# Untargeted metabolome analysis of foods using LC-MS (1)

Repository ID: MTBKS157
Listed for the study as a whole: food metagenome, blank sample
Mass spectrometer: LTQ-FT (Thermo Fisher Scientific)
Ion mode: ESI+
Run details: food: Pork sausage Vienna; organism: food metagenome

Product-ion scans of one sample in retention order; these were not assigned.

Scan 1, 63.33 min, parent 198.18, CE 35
* [167.972] 17
* [166.190] 62
* [163.182] 25
* [162.208] 34
* [135.066] 43
* [128.096] 100
* [110.979] 92
* [107.118] 53
* [100.015] 90
* [96.911] 89
* [95.010] 68
* [86.104] 90
* [83.015] 75
* [74.087] 37

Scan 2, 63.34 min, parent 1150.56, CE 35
* [1132.522] 25
* [1020.809] 5
* [931.380] 5
* [843.445] 100
* [825.401] 27
* [624.384] 6
* [462.735] 7

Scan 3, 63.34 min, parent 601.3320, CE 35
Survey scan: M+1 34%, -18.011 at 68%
* [593.458] 41
* [592.779] 12
* [585.055] 13
* [584.378] 100
* [583.489] 11
* [569.946] 45
* [567.375] 17
* [566.064] 65
* [553.125] 21
* [521.680] 17
* [442.186] 32
* [383.376] 13
* [268.908] 22
* [244.846] 27

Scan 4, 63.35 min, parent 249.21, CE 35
* [231.231] 29
* [217.153] 19
* [208.013] 6
* [203.041] 11
* [191.154] 6
* [188.990] 7
* [174.908] 11
* [172.971] 100
* [116.945] 24
* [115.018] 38

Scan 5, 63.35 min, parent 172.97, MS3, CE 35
* [158.140] 9
* [116.869] 78
* [114.763] 100
* [96.807] 8

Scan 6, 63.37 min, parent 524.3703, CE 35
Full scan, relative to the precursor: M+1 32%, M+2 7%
* [506.494] 100
* [184.082] 13

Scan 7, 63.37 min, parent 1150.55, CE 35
* [1132.480] 35
* [1092.631] 4
* [843.569] 100
* [825.198] 29
* [606.753] 6
* [462.520] 4
* [444.314] 4

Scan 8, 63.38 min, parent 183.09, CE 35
* [165.013] 100
* [151.130] 7
* [146.877] 45
* [141.906] 17
* [128.936] 8

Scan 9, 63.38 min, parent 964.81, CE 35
* [947.373] 85
* [931.967] 51
* [671.553] 100

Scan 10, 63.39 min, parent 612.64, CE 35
* [603.289] 16
* [595.329] 100
* [594.633] 53
* [593.753] 73
* [584.045] 32
* [580.992] 30
* [576.676] 40
* [555.069] 13
* [554.347] 36
* [553.009] 14
* [536.353] 20
* [477.196] 48
* [302.184] 24
* [300.360] 33

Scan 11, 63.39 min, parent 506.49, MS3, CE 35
* [447.389] 100
* [311.278] 4

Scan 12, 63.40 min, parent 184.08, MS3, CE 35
* [166.312] 8
* [152.476] 10
* [125.041] 28
* [85.949] 100
* [59.957] 24

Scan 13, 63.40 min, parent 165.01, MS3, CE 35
* [146.898] 100
* [128.887] 18

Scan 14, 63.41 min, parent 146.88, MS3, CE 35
* [128.966] 83
* [105.142] 59
* [90.850] 55
* [84.952] 14
* [69.013] 100

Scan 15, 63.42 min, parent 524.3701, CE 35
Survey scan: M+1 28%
* [506.439] 100
* [183.977] 15

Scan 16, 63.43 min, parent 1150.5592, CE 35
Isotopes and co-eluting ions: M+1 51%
* [1132.491] 28
* [1114.569] 6
* [931.383] 5
* [843.444] 100
* [825.476] 32
* [624.252] 7
* [444.461] 5
* [426.492] 4

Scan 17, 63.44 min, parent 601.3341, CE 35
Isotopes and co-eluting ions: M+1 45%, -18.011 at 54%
* [593.932] 16
* [585.454] 21
* [584.543] 100
* [583.684] 47
* [580.870] 44
* [572.806] 12
* [567.905] 14
* [559.487] 19
* [517.193] 11
* [515.759] 11
* [416.652] 26
* [382.379] 14
* [343.289] 25
* [291.054] 22

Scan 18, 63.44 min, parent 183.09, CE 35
* [165.038] 100
* [150.969] 7
* [146.885] 45
* [141.980] 8
* [128.949] 11
* [123.008] 4

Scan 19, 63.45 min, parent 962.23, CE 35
* [915.732] 13
* [901.852] 100
* [864.232] 10
* [802.202] 11
* [632.492] 11
* [576.638] 16
* [285.962] 28

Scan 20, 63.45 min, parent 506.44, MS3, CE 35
* [491.269] 8
* [447.409] 100
* [311.418] 6

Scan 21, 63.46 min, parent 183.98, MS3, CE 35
* [166.075] 20
* [125.105] 27
* [104.202] 6
* [86.006] 100

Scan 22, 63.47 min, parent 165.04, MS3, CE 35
* [146.915] 100
* [136.968] 7
* [128.855] 61
* [105.774] 9
* [68.968] 15

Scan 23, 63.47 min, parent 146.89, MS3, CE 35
* [142.029] 21
* [129.076] 100
* [110.899] 24
* [69.049] 68

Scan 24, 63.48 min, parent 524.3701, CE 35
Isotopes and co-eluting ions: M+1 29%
* [506.443] 100
* [184.025] 14

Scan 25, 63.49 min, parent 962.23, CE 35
* [946.533] 100
* [943.451] 10
* [907.467] 40
* [799.689] 69
* [784.145] 16
* [770.864] 27
* [662.423] 66

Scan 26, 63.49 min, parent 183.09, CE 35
* [164.968] 100
* [151.078] 6
* [146.836] 50
* [141.961] 8
* [128.925] 12

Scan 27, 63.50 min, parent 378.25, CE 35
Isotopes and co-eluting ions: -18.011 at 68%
* [363.219] 18
* [361.204] 82
* [360.317] 100
* [358.902] 15
* [342.689] 36
* [317.813] 12
* [305.157] 16
* [289.145] 16
* [265.122] 15
* [224.132] 59
* [223.086] 33
* [219.257] 15
* [166.930] 15
* [165.019] 13

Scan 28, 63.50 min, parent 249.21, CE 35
* [231.142] 17
* [221.130] 5
* [216.953] 6
* [205.167] 4
* [174.863] 12
* [172.941] 100
* [116.859] 13
* [114.863] 23

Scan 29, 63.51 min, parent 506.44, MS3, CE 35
* [447.290] 100

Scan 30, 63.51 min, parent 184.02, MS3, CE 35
* [166.116] 10
* [124.960] 44
* [85.970] 100
* [82.318] 7

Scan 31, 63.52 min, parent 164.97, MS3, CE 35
* [147.037] 100
* [135.867] 5
* [129.089] 31
* [108.770] 6

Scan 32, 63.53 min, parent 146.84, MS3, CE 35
* [128.886] 48
* [110.838] 51
* [84.717] 9
* [68.882] 100

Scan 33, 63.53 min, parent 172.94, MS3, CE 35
* [145.018] 36
* [116.753] 100
* [114.950] 71
* [59.206] 13

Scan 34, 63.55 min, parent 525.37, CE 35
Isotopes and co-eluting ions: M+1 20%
* [507.467] 57
* [506.421] 100
* [184.098] 17

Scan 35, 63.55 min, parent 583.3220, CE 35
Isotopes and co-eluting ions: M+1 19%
* [565.268] 100
* [498.528] 5
* [402.242] 5

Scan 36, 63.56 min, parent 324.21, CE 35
* [268.134] 100

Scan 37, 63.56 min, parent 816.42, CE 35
* [797.140] 12
* [781.091] 15
* [780.070] 100
* [773.449] 7
* [761.795] 15
* [753.027] 10
* [750.923] 68
* [738.755] 7
* [733.430] 7
* [721.959] 20
* [708.569] 13
* [705.163] 12
* [704.471] 11
* [520.527] 21

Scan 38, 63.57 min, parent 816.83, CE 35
* [799.146] 10
* [780.591] 10
* [779.831] 100
* [713.838] 79
* [515.821] 13
* [274.004] 23

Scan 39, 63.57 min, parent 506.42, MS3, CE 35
* [492.355] 6
* [489.249] 5
* [464.820] 4
* [448.333] 34
* [447.263] 100
* [267.201] 5
* [166.118] 6

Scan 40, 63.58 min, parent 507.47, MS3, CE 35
* [492.284] 5
* [489.221] 7
* [475.103] 5
* [471.229] 6
* [448.337] 100
* [447.392] 11
* [163.068] 6

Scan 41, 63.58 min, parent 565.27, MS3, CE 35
* [547.394] 5
* [341.366] 100

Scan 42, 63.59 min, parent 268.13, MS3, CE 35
* [252.235] 7
* [212.059] 100

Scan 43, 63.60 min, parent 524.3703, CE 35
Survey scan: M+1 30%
* [507.471] 89
* [506.447] 100
* [184.004] 21

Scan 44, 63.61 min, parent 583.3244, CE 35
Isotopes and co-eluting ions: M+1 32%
* [565.319] 100
* [564.261] 6
* [523.985] 7
* [497.344] 8
* [341.256] 41

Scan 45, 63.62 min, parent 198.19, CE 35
* [181.202] 32
* [179.855] 49
* [163.000] 14
* [152.111] 59
* [134.875] 16
* [121.115] 68
* [114.018] 30
* [113.094] 13
* [110.874] 47
* [97.000] 100
* [95.050] 56
* [93.008] 36
* [82.916] 93
* [81.012] 47

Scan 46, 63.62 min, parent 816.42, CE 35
* [797.444] 26
* [780.283] 100
* [751.106] 93
* [748.412] 59
* [744.891] 22
* [733.513] 41
* [713.290] 29
* [652.435] 23
* [614.451] 49
* [611.595] 13
* [606.393] 20
* [596.307] 29
* [443.378] 18
* [309.984] 29

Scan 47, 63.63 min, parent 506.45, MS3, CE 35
* [448.426] 31
* [447.315] 100
* [166.015] 5
* [162.994] 6

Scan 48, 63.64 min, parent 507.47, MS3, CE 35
* [492.382] 19
* [489.166] 15
* [475.631] 4
* [448.394] 100
* [447.694] 33
* [399.320] 4
* [376.116] 5

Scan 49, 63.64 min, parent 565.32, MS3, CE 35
* [341.350] 100

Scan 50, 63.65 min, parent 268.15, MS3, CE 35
* [252.074] 6
* [212.059] 100

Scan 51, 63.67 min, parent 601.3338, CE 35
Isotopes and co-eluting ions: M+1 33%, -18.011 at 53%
* [583.379] 100
* [582.268] 23
* [566.083] 17
* [565.058] 16
* [554.982] 29
* [543.611] 13
* [538.968] 21
* [525.348] 35
* [516.237] 19
* [513.105] 13
* [509.199] 17
* [379.210] 11
* [300.901] 16
* [299.235] 11

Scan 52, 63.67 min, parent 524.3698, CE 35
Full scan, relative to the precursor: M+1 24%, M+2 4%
* [507.420] 100
* [506.477] 63
* [183.978] 14

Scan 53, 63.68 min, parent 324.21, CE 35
* [268.136] 100

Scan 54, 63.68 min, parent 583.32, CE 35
* [570.261] 8
* [566.400] 6
* [565.435] 100
* [564.684] 25
* [548.709] 5
* [523.617] 6
* [492.861] 7
* [437.702] 4
* [341.404] 61

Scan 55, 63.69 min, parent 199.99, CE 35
* [181.919] 11
* [158.816] 100
* [154.016] 12

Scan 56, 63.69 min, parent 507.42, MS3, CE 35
* [492.173] 5
* [489.167] 5
* [448.390] 100
* [447.354] 6
* [180.908] 8
* [162.939] 4

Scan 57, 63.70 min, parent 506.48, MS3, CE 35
* [489.367] 8
* [448.382] 71
* [447.379] 100
* [324.407] 8
* [183.955] 6

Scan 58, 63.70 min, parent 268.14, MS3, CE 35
* [252.270] 8
* [212.073] 100

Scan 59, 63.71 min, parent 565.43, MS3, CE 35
* [341.420] 100

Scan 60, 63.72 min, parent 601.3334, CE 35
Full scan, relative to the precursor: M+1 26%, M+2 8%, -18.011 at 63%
* [592.033] 28
* [583.945] 17
* [583.174] 100
* [570.037] 38
* [565.236] 37
* [556.206] 10
* [538.531] 18
* [534.314] 12
* [516.203] 34
* [510.617] 13
* [475.467] 13
* [472.459] 31
* [456.277] 13
* [350.040] 10

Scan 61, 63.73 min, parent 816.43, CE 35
* [798.388] 11
* [780.117] 100
* [760.745] 22
* [758.005] 10
* [751.221] 30
* [733.870] 17
* [728.396] 34
* [706.220] 16
* [683.512] 20
* [650.021] 19
* [634.474] 20
* [627.281] 10
* [608.413] 14
* [361.439] 18

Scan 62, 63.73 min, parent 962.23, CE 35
* [946.187] 62
* [933.814] 12
* [926.373] 67
* [925.600] 67
* [917.681] 52
* [916.306] 17
* [914.821] 50
* [872.352] 46
* [849.191] 43
* [815.180] 29
* [810.769] 100
* [739.601] 37
* [656.690] 62
* [609.506] 49

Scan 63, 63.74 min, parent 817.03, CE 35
* [801.259] 24
* [799.684] 11
* [798.980] 19
* [783.536] 67
* [780.491] 91
* [771.753] 60
* [754.468] 51
* [751.164] 100
* [717.507] 11
* [690.767] 47
* [639.030] 54
* [595.458] 42
* [575.178] 10
* [380.034] 9

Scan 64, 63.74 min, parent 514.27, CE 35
* [505.509] 100
* [496.120] 6
* [482.727] 6
* [465.459] 5
* [464.380] 9
* [437.109] 6
* [409.423] 5
* [401.327] 7
* [395.465] 12

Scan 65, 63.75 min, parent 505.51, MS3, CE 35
* [496.514] 100
* [484.192] 17
* [482.454] 48
* [477.837] 33
* [473.850] 18
* [470.211] 32
* [446.867] 71
* [437.798] 54
* [436.846] 37
* [409.457] 35
* [396.915] 39
* [395.916] 77
* [390.476] 71
* [348.913] 18

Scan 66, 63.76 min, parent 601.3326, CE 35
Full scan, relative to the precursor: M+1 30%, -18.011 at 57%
* [584.267] 17
* [583.473] 100
* [582.593] 34
* [576.972] 26
* [568.283] 12
* [564.497] 10
* [558.006] 37
* [550.290] 21
* [539.206] 16
* [522.770] 17
* [515.301] 15
* [509.243] 14
* [351.286] 11
* [245.018] 11

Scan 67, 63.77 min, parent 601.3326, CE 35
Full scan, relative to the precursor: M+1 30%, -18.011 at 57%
* [584.317] 100
* [581.654] 50
* [570.312] 21
* [566.353] 42
* [542.204] 30
* [540.552] 14
* [538.934] 31
* [517.353] 31
* [469.269] 15
* [390.073] 17
* [382.003] 25
* [380.260] 22
* [370.998] 32
* [172.143] 13

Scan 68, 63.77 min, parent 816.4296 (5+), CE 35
* [1993.053] 9
* [1982.938] 20
* [1973.017] 17
* [1971.530] 100
* [1969.215] 15
* [1911.492] 13
* [1903.976] 48
* [1893.087] 30
* [1050.966] 9
* [951.066] 12
* [897.496] 9
* [880.462] 13
* [780.389] 24
* [751.435] 9

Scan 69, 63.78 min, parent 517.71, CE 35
* [501.813] 21
* [500.386] 50
* [499.105] 100
* [495.289] 14
* [490.221] 30
* [485.361] 26
* [481.415] 46
* [467.757] 54
* [463.190] 15
* [404.300] 17
* [385.360] 13
* [365.683] 28
* [310.017] 25
* [296.363] 15

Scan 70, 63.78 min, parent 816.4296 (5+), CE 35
* [1985.560] 100
* [1983.282] 43
* [1962.544] 38
* [1885.227] 16
* [1196.867] 15
* [1088.919] 15
* [1050.764] 20
* [943.315] 13
* [914.193] 13
* [902.674] 16
* [880.714] 70
* [780.894] 30
* [780.178] 29
* [749.232] 20

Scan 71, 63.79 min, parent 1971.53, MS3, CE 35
* [1965.826] 66
* [1963.927] 26
* [1952.766] 100
* [1946.902] 70
* [1945.153] 34
* [1900.228] 37
* [1847.769] 25
* [1839.498] 43
* [1816.845] 95
* [1813.971] 23
* [1671.383] 21
* [759.916] 18
* [735.695] 21
* [642.379] 42

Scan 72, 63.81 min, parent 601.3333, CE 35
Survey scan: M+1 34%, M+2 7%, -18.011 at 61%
* [593.055] 10
* [585.779] 59
* [584.167] 100
* [566.116] 10
* [549.448] 13
* [529.196] 18
* [502.047] 24
* [469.402] 15
* [428.850] 10
* [422.363] 13
* [399.378] 11
* [356.089] 14
* [351.149] 10
* [186.196] 13

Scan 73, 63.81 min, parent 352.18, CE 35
* [335.079] 100

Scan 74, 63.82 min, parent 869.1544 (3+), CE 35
* [1996.209] 25
* [1974.276] 100
* [1971.432] 45
* [1941.904] 22
* [1165.211] 41
* [1164.412] 59
* [1108.636] 24
* [1107.614] 36
* [1014.707] 20
* [986.339] 31
* [809.943] 60
* [776.905] 54
* [655.488] 35
* [654.883] 38

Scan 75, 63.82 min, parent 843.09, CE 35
* [825.922] 32
* [824.452] 90
* [815.705] 35
* [788.293] 32
* [782.601] 77
* [739.660] 23
* [735.444] 20
* [712.431] 37
* [706.094] 41
* [699.759] 100
* [677.297] 30
* [662.914] 73
* [592.986] 67
* [574.256] 33

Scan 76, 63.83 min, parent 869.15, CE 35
* [850.356] 33
* [828.804] 69
* [822.127] 45
* [816.309] 26
* [810.480] 28
* [809.711] 100
* [777.240] 69
* [776.567] 67
* [771.910] 44
* [760.357] 43
* [655.478] 74
* [654.826] 93
* [646.246] 43
* [641.034] 28

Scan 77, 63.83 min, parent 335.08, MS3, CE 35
* [284.964] 6
* [181.092] 100
* [167.081] 11

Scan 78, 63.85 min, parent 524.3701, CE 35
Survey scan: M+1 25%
* [506.520] 100
* [184.092] 10

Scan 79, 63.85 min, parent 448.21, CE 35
* [433.169] 94
* [432.483] 34
* [430.272] 100
* [429.391] 84
* [419.289] 42
* [416.272] 60
* [413.270] 41
* [412.326] 57
* [410.143] 23
* [402.306] 42
* [387.394] 42
* [365.837] 29
* [358.159] 29
* [267.188] 23

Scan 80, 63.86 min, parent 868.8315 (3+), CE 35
* [1990.131] 19
* [1987.700] 16
* [1929.840] 100
* [1926.055] 24
* [1925.422] 19
* [1296.789] 13
* [1164.445] 25
* [1108.069] 23
* [1015.125] 19
* [829.074] 14
* [809.533] 17
* [777.018] 29
* [739.228] 11
* [655.218] 44

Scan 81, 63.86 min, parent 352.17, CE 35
* [335.110] 100

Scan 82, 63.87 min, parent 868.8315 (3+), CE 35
* [1993.777] 64
* [1967.092] 30
* [1860.018] 20
* [1296.931] 24
* [1164.822] 100
* [1108.760] 25
* [1108.155] 37
* [1014.992] 18
* [986.277] 28
* [828.679] 19
* [776.969] 21
* [739.102] 37
* [655.638] 35
* [654.955] 66

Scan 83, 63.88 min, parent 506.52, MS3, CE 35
* [447.399] 100

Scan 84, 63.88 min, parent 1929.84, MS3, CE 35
* [1926.528] 100
* [1920.246] 7
* [1913.367] 32
* [1911.484] 5
* [1909.865] 16
* [1894.074] 5
* [1891.900] 20
* [1866.825] 8
* [1857.766] 7
* [1842.040] 5
* [1788.912] 6
* [1576.512] 4

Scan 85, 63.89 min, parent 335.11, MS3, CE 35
* [285.303] 6
* [275.242] 5
* [181.069] 100
* [167.069] 9

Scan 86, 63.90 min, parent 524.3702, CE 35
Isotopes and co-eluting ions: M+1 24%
* [506.449] 100
* [183.985] 11

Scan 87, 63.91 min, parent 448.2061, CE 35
* [439.179] 31
* [431.188] 71
* [430.462] 66
* [429.654] 100
* [412.084] 29
* [411.071] 22
* [405.071] 37
* [402.087] 56
* [387.175] 25
* [385.191] 21
* [351.304] 24
* [335.072] 47
* [334.202] 23
* [311.314] 27

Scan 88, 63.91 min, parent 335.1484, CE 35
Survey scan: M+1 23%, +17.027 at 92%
* [317.390] 6
* [316.367] 13
* [275.193] 4
* [181.011] 100
* [166.978] 12

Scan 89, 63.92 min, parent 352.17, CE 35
* [335.201] 100

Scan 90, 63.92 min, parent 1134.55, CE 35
* [1116.523] 11
* [1115.522] 60
* [1076.589] 8
* [915.642] 7
* [879.453] 6
* [844.110] 8
* [843.394] 100
* [825.511] 31
* [454.096] 5
* [444.532] 5
* [443.777] 5

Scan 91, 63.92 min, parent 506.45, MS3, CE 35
* [447.308] 100
